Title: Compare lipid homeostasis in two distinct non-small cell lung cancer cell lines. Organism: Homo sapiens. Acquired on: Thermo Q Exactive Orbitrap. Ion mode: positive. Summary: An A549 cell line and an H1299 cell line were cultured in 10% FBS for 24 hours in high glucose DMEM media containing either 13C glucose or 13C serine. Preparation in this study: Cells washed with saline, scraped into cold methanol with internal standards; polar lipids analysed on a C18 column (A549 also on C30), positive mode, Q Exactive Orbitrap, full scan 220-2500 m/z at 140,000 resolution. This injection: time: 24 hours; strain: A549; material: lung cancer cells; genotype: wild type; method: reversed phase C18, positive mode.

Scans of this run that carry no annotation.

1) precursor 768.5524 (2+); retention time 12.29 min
Strong (>30%):
184.0730
Medium (5-30%):
86.0962
Weak (<5%):
185.0767 / 124.9994 / 627.5319 / 104.1067 / 60.0808 / 339.2884 / 95.0854

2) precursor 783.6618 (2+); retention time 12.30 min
Strong (>30%):
184.0730 / 146.9814
Medium (5-30%):
86.0963 / 600.5028 / 578.5219 / 724.4917
Weak (<5%):
185.0771 / 95.0853 / 124.9995 / 599.4989 / 81.0696 / 71.0854 / 87.0995 / 109.1010 / 57.0699 / 83.0853 / 71.0727 / 147.9846 / 60.0808 / 69.0700 / 97.1009 / 91.9981

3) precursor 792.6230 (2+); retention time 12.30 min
Strong (>30%):
184.0730
Medium (5-30%):
185.0766 / 86.0962 / 146.9815
Weak (<5%):
186.0775 / 124.9996 / 651.5331 / 609.5332 / 60.0807 / 95.0853 / 67.0541 / 607.5488 / 81.0696 / 87.0995 / 587.5499 / 93.0699

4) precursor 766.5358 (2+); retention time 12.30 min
Strong (>30%):
184.0730
Medium (5-30%):
86.0962 / 185.0768 / 164.0080
Weak (<5%):
120.9658 / 124.9995 / 625.5115 / 186.0768 / 603.5339 / 60.0808

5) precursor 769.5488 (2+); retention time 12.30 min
Strong (>30%):
184.0730
Medium (5-30%):
86.0962
Weak (<5%):
185.0766 / 120.9660 / 164.0078 / 124.9995 / 628.5248 / 60.0809 / 606.5433 / 95.0853

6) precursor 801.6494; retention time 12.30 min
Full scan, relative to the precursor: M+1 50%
Strong (>30%):
184.0729
Medium (5-30%):
86.0962
Weak (<5%):
146.9812 / 124.9994 / 185.0761 / 60.0807 / 618.5549

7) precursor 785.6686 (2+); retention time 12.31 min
Strong (>30%):
184.0731 / 146.9815
Medium (5-30%):
86.0963 / 602.5093 / 580.5278
Weak (<5%):
95.0852 / 726.4993 / 57.0699 / 124.9996 / 185.0762 / 81.0696 / 71.0853 / 69.0698 / 109.1008 / 83.0853 / 85.1009 / 60.0809 / 67.0542 / 97.1010 / 470.2600 / 444.2466 / 91.9978

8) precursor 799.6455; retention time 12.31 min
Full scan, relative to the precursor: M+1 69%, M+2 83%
Strong (>30%):
184.0730
Medium (5-30%):
86.0962
Weak (<5%):
185.0764 / 146.9813 / 124.9995 / 60.0809 / 104.1067

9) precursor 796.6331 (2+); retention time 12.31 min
Strong (>30%):
184.0730
Medium (5-30%):
86.0963 / 185.0766 / 146.9814
Weak (<5%):
124.9997 / 655.5477 / 186.0771 / 613.5438 / 57.0699 / 60.0808 / 95.0855 / 67.0541 / 81.0697

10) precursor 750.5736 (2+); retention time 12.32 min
Strong (>30%):
361.2724 / 609.5523 / 95.0853 / 81.0697 / 390.2755 / 67.0541 / 93.0697 / 184.0729 / 119.0852 / 91.0540 / 292.2990 / 69.0698 / 79.0540 / 121.1008 / 133.1008 / 105.0696 / 107.0852
Medium (5-30%):
109.1009 / 203.1791 / 83.0853 / 135.1164 / 129.0544

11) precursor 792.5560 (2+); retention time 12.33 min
Strong (>30%):
184.0730
Medium (5-30%):
185.0767 / 86.0963 / 651.5333
Weak (<5%):
186.0774 / 124.9993 / 81.0697 / 95.0854 / 146.9817 / 71.0855 / 57.0701 / 60.0808 / 91.0540 / 87.0997 / 109.1011 / 79.0540 / 97.1010 / 85.1010 / 67.0541

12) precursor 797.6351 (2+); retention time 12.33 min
Strong (>30%):
184.0730
Medium (5-30%):
86.0962
Weak (<5%):
185.0770 / 124.9996 / 146.9814 / 656.5504 / 60.0808 / 104.1067

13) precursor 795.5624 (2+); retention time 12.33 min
Strong (>30%):
184.0731
Medium (5-30%):
86.0963 / 185.0767 / 654.5425
Weak (<5%):
146.9816 / 124.9998 / 57.0700 / 60.0808 / 71.0854 / 93.0697 / 95.0853 / 81.0697 / 109.1009 / 91.0540 / 67.0541 / 104.1069 / 85.1009 / 131.0852 / 79.0539

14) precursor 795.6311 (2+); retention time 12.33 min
Strong (>30%):
184.0731
Medium (5-30%):
86.0962 / 654.5434 / 185.0767
Weak (<5%):
146.9816 / 124.9996 / 95.0854 / 81.0698 / 60.0809 / 71.0854 / 57.0701 / 91.0540 / 67.0541 / 612.5419 / 85.1009 / 131.0853 / 93.0696 / 109.1009 / 79.0540 / 97.1011 / 105.0696 / 119.0852

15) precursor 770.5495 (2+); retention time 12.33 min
Strong (>30%):
184.0731
Medium (5-30%):
86.0962
Weak (<5%):
185.0768 / 120.9660 / 124.9995 / 164.0081 / 629.5303 / 60.0808 / 607.5443

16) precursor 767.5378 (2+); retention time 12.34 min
Strong (>30%):
184.0731
Medium (5-30%):
120.9660 / 164.0079 / 86.0962 / 185.0771
Weak (<5%):
626.5160 / 604.5352 / 124.9996 / 60.0807 / 186.0775

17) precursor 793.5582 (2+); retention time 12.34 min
Strong (>30%):
184.0730
Medium (5-30%):
185.0766 / 86.0962 / 652.5312
Weak (<5%):
186.0770 / 146.9812 / 124.9997 / 95.0852 / 81.0697 / 60.0808 / 67.0541 / 93.0697 / 57.0699 / 71.0854 / 610.5388 / 85.1009 / 608.5549 / 119.0853 / 91.0540 / 109.1007

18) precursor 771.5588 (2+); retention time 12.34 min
Strong (>30%):
184.0730
Medium (5-30%):
86.0962
Weak (<5%):
185.0767 / 124.9995 / 630.5365 / 164.0078 / 120.9657 / 60.0809 / 344.3144

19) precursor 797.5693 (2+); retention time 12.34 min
Strong (>30%):
184.0731
Medium (5-30%):
86.0962
Weak (<5%):
185.0767 / 656.5533 / 124.9995 / 146.9817 / 60.0809

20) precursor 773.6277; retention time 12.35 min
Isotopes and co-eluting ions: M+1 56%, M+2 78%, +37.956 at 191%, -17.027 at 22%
Strong (>30%):
184.0731
Medium (5-30%):
86.0962
Weak (<5%):
185.0764 / 124.9996 / 60.0809 / 120.9658 / 632.5415 / 186.0774 / 164.0085

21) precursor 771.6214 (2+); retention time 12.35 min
Strong (>30%):
184.0731
Medium (5-30%):
86.0963
Weak (<5%):
630.5401 / 185.0768 / 124.9995 / 164.0082 / 344.3148 / 60.0807 / 57.0699 / 95.0854 / 120.9659 / 81.0698 / 69.0698 / 67.0542 / 109.1007 / 83.0855 / 71.0856 / 91.0541 / 104.1065

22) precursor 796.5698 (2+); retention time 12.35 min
Strong (>30%):
184.0730
Medium (5-30%):
185.0765 / 86.0962 / 655.5479
Weak (<5%):
124.9998 / 146.9817 / 60.0810 / 81.0697 / 95.0851 / 57.0700 / 104.1067 / 186.0778 / 91.0538 / 67.0543

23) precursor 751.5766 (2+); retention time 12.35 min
Strong (>30%):
184.0730 / 610.5566
Medium (5-30%):
81.0697 / 95.0853 / 67.0541 / 69.0698 / 93.0695 / 83.0853 / 91.0539 / 362.2758 / 109.1011 / 86.0961 / 121.1010 / 119.0854 / 107.0853 / 79.0540 / 105.0696 / 361.2719 / 97.1011 / 135.1167 / 133.1008 / 55.0543

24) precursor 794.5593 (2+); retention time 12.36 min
Strong (>30%):
184.0729
Medium (5-30%):
86.0962
Weak (<5%):
185.0766 / 124.9996 / 653.5377 / 95.0853 / 60.0809 / 146.9814 / 104.1067 / 186.0770

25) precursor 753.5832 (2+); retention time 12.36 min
Strong (>30%):
612.5630 / 184.0731 / 95.0853 / 67.0541 / 81.0697 / 364.2830 / 93.0696
Medium (5-30%):
83.0853 / 69.0698 / 109.1010 / 91.0541 / 97.1010 / 79.0541 / 119.0851 / 105.0699 / 121.1012 / 107.0850 / 55.0545 / 133.1009 / 362.2686 / 390.2791 / 292.2992

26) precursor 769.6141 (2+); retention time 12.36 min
Strong (>30%):
184.0730
Medium (5-30%):
628.5330 / 164.0076 / 120.9659 / 341.3039 / 342.3071 / 95.0853 / 57.0699 / 86.0961 / 81.0697 / 71.0854 / 67.0541 / 606.5442
Weak (<5%):
91.0538 / 185.0769 / 85.1010 / 119.0855 / 93.0698 / 69.0697 / 124.9996 / 83.0852 / 97.1011

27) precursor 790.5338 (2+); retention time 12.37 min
Strong (>30%):
184.0730
Medium (5-30%):
185.0767 / 86.0962
Weak (<5%):
124.9994 / 649.5206 / 60.0809 / 104.1066 / 120.9658

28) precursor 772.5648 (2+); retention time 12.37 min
Strong (>30%):
184.0730
Medium (5-30%):
86.0962 / 185.0764 / 631.5471
Weak (<5%):
120.9659 / 95.0853 / 57.0700 / 345.3183 / 344.3141 / 164.0082 / 124.9993 / 71.0853 / 81.0696 / 67.0541 / 60.0807 / 119.0853 / 91.0540 / 93.0696 / 105.0696 / 69.0697 / 79.0540 / 104.1068

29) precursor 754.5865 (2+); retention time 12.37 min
Strong (>30%):
613.5665 / 184.0729
Medium (5-30%):
95.0854 / 81.0698 / 83.0853 / 67.0541 / 69.0696 / 79.0541 / 91.0541 / 109.1010 / 97.1010 / 93.0697 / 121.1009 / 119.0853 / 135.1172 / 86.0959 / 55.0544 / 107.0853 / 57.0700 / 104.1068 / 364.2826 / 265.2520

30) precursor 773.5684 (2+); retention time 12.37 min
Strong (>30%):
184.0730
Medium (5-30%):
86.0962
Weak (<5%):
632.5500 / 124.9997 / 185.0767 / 346.3210 / 60.0808 / 57.0699 / 120.9657 / 81.0696 / 95.0851 / 345.3159 / 91.0540 / 344.3122 / 164.0082 / 85.1011 / 71.0855 / 203.1794

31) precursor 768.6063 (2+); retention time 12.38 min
Strong (>30%):
341.3040 / 184.0729 / 627.5317 / 95.0853
Medium (5-30%):
71.0854 / 57.0700 / 81.0697 / 91.0540 / 67.0542 / 85.1009 / 119.0852 / 109.1011 / 105.0697 / 203.1791 / 79.0541 / 69.0698 / 133.1008 / 93.0697 / 83.0854 / 97.1010 / 123.1165 / 121.1008

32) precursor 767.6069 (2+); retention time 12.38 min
Strong (>30%):
184.0730
Medium (5-30%):
120.9658 / 164.0081 / 86.0962 / 626.5162 / 185.0770 / 604.5348
Weak (<5%):
124.9995 / 95.0854 / 60.0807 / 81.0698 / 69.0697 / 104.1069 / 109.1007 / 67.0542 / 121.1009 / 93.0697 / 91.9911

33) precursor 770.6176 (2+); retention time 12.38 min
Strong (>30%):
184.0730
Medium (5-30%):
629.5380 / 343.3104 / 341.3040 / 57.0700 / 342.3077 / 95.0853 / 71.0854 / 81.0697 / 91.0539 / 67.0542 / 86.0963
Weak (<5%):
185.0763 / 120.9657 / 164.0080 / 119.0854 / 105.0697 / 85.1009 / 124.9995 / 69.0698 / 79.0541 / 97.1011

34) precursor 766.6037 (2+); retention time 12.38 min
Strong (>30%):
184.0730
Medium (5-30%):
120.9659 / 164.0079 / 625.5154 / 86.0962 / 185.0768 / 603.5315
Weak (<5%):
124.9998 / 95.0855 / 81.0697 / 723.4915 / 69.0697 / 67.0542 / 97.1010 / 60.0807 / 441.2368 / 265.2523 / 121.1012 / 109.1009 / 135.1164 / 83.0851 / 145.9977

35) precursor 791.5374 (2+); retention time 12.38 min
Strong (>30%):
184.0730
Medium (5-30%):
86.0962 / 185.0765
Weak (<5%):
186.0774 / 124.9994 / 650.5181 / 120.9658 / 60.0808 / 164.0081

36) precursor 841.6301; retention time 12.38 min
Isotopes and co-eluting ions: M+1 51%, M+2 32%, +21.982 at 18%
Strong (>30%):
184.0729
Medium (5-30%):
86.0962
Weak (<5%):
185.0767 / 124.9996 / 60.0809 / 186.0770 / 146.9814

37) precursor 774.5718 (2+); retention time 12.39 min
Strong (>30%):
184.0730
Medium (5-30%):
86.0962 / 633.5549
Weak (<5%):
347.3240 / 185.0769 / 124.9995 / 346.3203 / 119.0851 / 95.0854 / 93.0696 / 60.0808 / 79.0539 / 81.0698 / 57.0699 / 91.0539 / 67.0541 / 133.1009 / 71.0853 / 69.0697 / 345.3155 / 72.0887 / 97.0920

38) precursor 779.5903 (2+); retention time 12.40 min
Strong (>30%):
184.0730
Medium (5-30%):
352.3405 / 638.5687 / 91.0541 / 86.0962 / 185.0766 / 119.0855 / 93.0697 / 81.0698 / 95.0853 / 79.0540 / 67.0541
Weak (<5%):
105.0695 / 73.0920 / 351.3370 / 133.1008 / 59.0766 / 186.0779 / 203.1791 / 124.9994 / 58.0732 / 390.2978

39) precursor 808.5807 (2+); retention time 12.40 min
Strong (>30%):
146.9814 / 625.5134 / 86.0963
Medium (5-30%):
184.0731 / 603.5318 / 749.5038 / 95.0852 / 83.0853 / 69.0698 / 808.5731
Weak (<5%):
109.1010 / 81.0696 / 121.1006 / 97.1010 / 467.2533 / 135.1162 / 67.0541 / 125.0000 / 57.0700 / 721.9073 / 573.2380 / 321.0011

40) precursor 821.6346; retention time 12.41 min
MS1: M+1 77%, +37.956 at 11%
Strong (>30%):
184.0730
Medium (5-30%):
86.0962
Weak (<5%):
185.0768 / 146.9813 / 124.9995 / 638.5566 / 60.0808

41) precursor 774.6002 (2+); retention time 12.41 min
Strong (>30%):
184.0729
Medium (5-30%):
86.0961 / 633.5527 / 347.3235
Weak (<5%):
124.9995 / 185.0762 / 346.3220 / 81.0697 / 60.0807 / 105.0697 / 91.0538 / 57.0699 / 71.0854 / 119.0852 / 95.0854 / 67.0542 / 79.0539 / 93.0696 / 97.0921 / 58.0732 / 133.1007 / 120.9658

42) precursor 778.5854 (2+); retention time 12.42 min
Strong (>30%):
184.0729
Medium (5-30%):
351.3371 / 637.5655 / 185.0764 / 86.0961 / 91.0541
Weak (<5%):
119.0850 / 81.0695 / 133.1008 / 203.1793 / 350.3337 / 79.0539 / 67.0541 / 105.0695 / 95.0854 / 73.0921 / 124.9995 / 93.0693 / 59.0766 / 60.0804 / 74.0954 / 405.3499

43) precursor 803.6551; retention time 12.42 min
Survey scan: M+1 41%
Strong (>30%):
184.0730
Medium (5-30%):
86.0962
Weak (<5%):
185.0764 / 124.9995 / 662.5630 / 120.9660 / 60.0806 / 164.0078 / 104.1067 / 186.0779 / 146.9815 / 618.5921

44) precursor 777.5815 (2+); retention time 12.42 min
Strong (>30%):
184.0729
Medium (5-30%):
350.3337 / 86.0961 / 636.5614
Weak (<5%):
124.9992 / 119.0855 / 185.0763 / 91.0540 / 60.0807 / 67.0542 / 95.0852 / 93.0695 / 81.0697 / 349.3302 / 79.0541 / 203.1793 / 105.0697 / 107.0853

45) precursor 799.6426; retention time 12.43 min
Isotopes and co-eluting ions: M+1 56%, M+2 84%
Strong (>30%):
184.0730
Medium (5-30%):
86.0962
Weak (<5%):
185.0766 / 124.9999 / 658.5563 / 146.9810 / 60.0807 / 164.0079

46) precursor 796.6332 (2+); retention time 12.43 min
Strong (>30%):
184.0730
Medium (5-30%):
86.0962 / 185.0766
Weak (<5%):
146.9815 / 655.5450 / 124.9996 / 60.0808 / 164.0073 / 120.9659 / 613.5167 / 104.1068 / 81.0699 / 186.0773

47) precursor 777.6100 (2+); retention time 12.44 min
Strong (>30%):
184.0730
Medium (5-30%):
86.0962 / 636.5612 / 350.3337
Weak (<5%):
124.9995 / 95.0850 / 60.0806 / 91.0540 / 185.0766 / 119.0852 / 349.3317 / 105.0694 / 203.1792 / 79.0540 / 59.0767 / 93.0696 / 81.0696 / 67.0540 / 73.0921 / 58.0732

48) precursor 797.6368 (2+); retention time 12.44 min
Strong (>30%):
184.0731
Medium (5-30%):
86.0962
Weak (<5%):
124.9996 / 185.0770 / 656.5538 / 146.9815 / 60.0808 / 120.9657 / 164.0081

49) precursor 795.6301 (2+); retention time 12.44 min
Strong (>30%):
184.0730
Medium (5-30%):
654.5388 / 86.0963 / 185.0763
Weak (<5%):
120.9661 / 124.9997 / 164.0081 / 104.1066 / 146.9815 / 95.0853 / 91.0539 / 67.0542 / 109.1006 / 60.0808

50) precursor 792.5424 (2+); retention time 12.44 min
Strong (>30%):
184.0730
Medium (5-30%):
185.0767 / 651.5240 / 86.0963 / 120.9660 / 164.0082
Weak (<5%):
124.9995 / 186.0774 / 60.0808 / 57.0700 / 607.5538 / 95.0852 / 81.0697 / 91.0539 / 91.9977

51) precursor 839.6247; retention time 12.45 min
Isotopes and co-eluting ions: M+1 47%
Strong (>30%):
184.0730
Medium (5-30%):
86.0962
Weak (<5%):
124.9996 / 185.0765 / 146.9814 / 60.0807 / 656.5337 / 104.1067 / 91.9984

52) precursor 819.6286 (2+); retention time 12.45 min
Strong (>30%):
184.0731
Medium (5-30%):
86.0963 / 146.9813
Weak (<5%):
185.0764 / 124.9995 / 636.5540 / 60.0807 / 634.5730 / 678.5386 / 95.0853

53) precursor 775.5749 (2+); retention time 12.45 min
Strong (>30%):
184.0730
Medium (5-30%):
185.0766 / 86.0962
Weak (<5%):
634.5585 / 348.3271 / 124.9998 / 120.9659 / 91.0539 / 164.0078 / 347.3248 / 58.0732 / 81.0695 / 57.0699 / 95.0854 / 119.0856 / 203.1785 / 133.1008 / 93.0698

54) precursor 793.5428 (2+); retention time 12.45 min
Strong (>30%):
184.0731
Medium (5-30%):
652.5255 / 120.9658 / 164.0081 / 86.0962 / 185.0767
Weak (<5%):
608.5624 / 124.9998 / 95.0853 / 186.0778 / 344.3138 / 146.9814 / 71.0854 / 630.5429 / 750.4960 / 60.0809 / 57.0702 / 85.1009 / 109.1010 / 81.0698 / 91.0538 / 652.4237

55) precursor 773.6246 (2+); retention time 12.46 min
Strong (>30%):
184.0730
Medium (5-30%):
632.5493 / 346.3214 / 57.0700 / 344.3128 / 86.0962 / 71.0853 / 91.0539 / 95.0854 / 81.0697 / 119.0854 / 67.0542
Weak (<5%):
345.3164 / 203.1793 / 105.0697 / 85.1010 / 79.0540 / 133.1009 / 93.0697 / 69.0697 / 185.0759 / 109.1010

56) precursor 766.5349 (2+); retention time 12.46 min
Strong (>30%):
184.0729 / 164.0078
Medium (5-30%):
120.9658 / 625.5163 / 603.5342 / 86.0963 / 185.0768
Weak (<5%):
95.0853 / 81.0695 / 723.4894 / 124.9993 / 97.1009 / 83.0853 / 67.0542 / 57.0699 / 71.0855 / 109.1011 / 91.0541 / 625.6127 / 69.0699 / 93.0698 / 123.1163

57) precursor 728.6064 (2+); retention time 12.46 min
Strong (>30%):
184.0730
Medium (5-30%):
86.0962
Weak (<5%):
365.2960 / 185.0763 / 124.9997 / 95.0851 / 60.0808 / 81.0696 / 266.2827 / 69.0697 / 363.2865 / 121.1012 / 67.0541 / 93.0695

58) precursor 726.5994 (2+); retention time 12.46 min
Strong (>30%):
184.0730
Medium (5-30%):
363.2881 / 95.0853 / 81.0697 / 364.2601 / 86.0963 / 93.0697 / 67.0542 / 109.1010 / 266.2833
Weak (<5%):
69.0697 / 121.1006 / 107.0852 / 79.0541 / 83.0852 / 124.9997 / 135.1165 / 279.2669 / 55.0543 / 123.1167 / 97.0645 / 129.0543

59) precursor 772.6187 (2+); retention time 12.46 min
Strong (>30%):
184.0730 / 631.5479 / 345.3172
Medium (5-30%):
344.3137 / 95.0852 / 57.0700 / 71.0854 / 81.0697 / 91.0540 / 105.0698 / 67.0542 / 120.9660 / 119.0847 / 109.1006 / 93.0697 / 85.1010 / 69.0698 / 79.0540 / 97.1009 / 86.0962 / 185.0768 / 164.0079

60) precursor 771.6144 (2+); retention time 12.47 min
Strong (>30%):
184.0730 / 344.3140 / 630.5436 / 95.0853
Medium (5-30%):
57.0700 / 71.0854 / 81.0697 / 119.0852 / 91.0540 / 67.0541 / 105.0695 / 109.1009 / 93.0697 / 85.1009 / 203.1786 / 83.0854 / 79.0541 / 133.1006 / 97.1009 / 69.0697 / 330.2780 / 123.1166

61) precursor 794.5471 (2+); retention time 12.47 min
Strong (>30%):
184.0730
Medium (5-30%):
86.0962 / 653.5352 / 120.9659
Weak (<5%):
164.0080 / 185.0771 / 124.9993 / 95.0853 / 104.1066 / 81.0697 / 146.9811 / 609.5586 / 57.0699 / 60.0807 / 71.0852 / 83.0853 / 91.0539 / 67.0543 / 367.3186 / 186.0776 / 69.0697

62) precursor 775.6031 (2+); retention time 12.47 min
Strong (>30%):
184.0730
Medium (5-30%):
185.0763 / 86.0962 / 634.5598
Weak (<5%):
124.9994 / 348.3269 / 347.3250 / 95.0852 / 164.0079 / 120.9657 / 60.0807 / 67.0540 / 119.0849 / 732.4877 / 346.3210 / 57.0699

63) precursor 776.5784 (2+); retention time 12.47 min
Strong (>30%):
184.0731
Medium (5-30%):
185.0765 / 349.3306 / 635.5614 / 86.0962 / 95.0852 / 67.0542
Weak (<5%):
91.0538 / 81.0696 / 119.0850 / 79.0541 / 124.9996 / 93.0695 / 121.1009 / 186.0779 / 413.3025 / 105.0696 / 133.1009 / 120.9656 / 69.0697 / 203.1790 / 107.0852
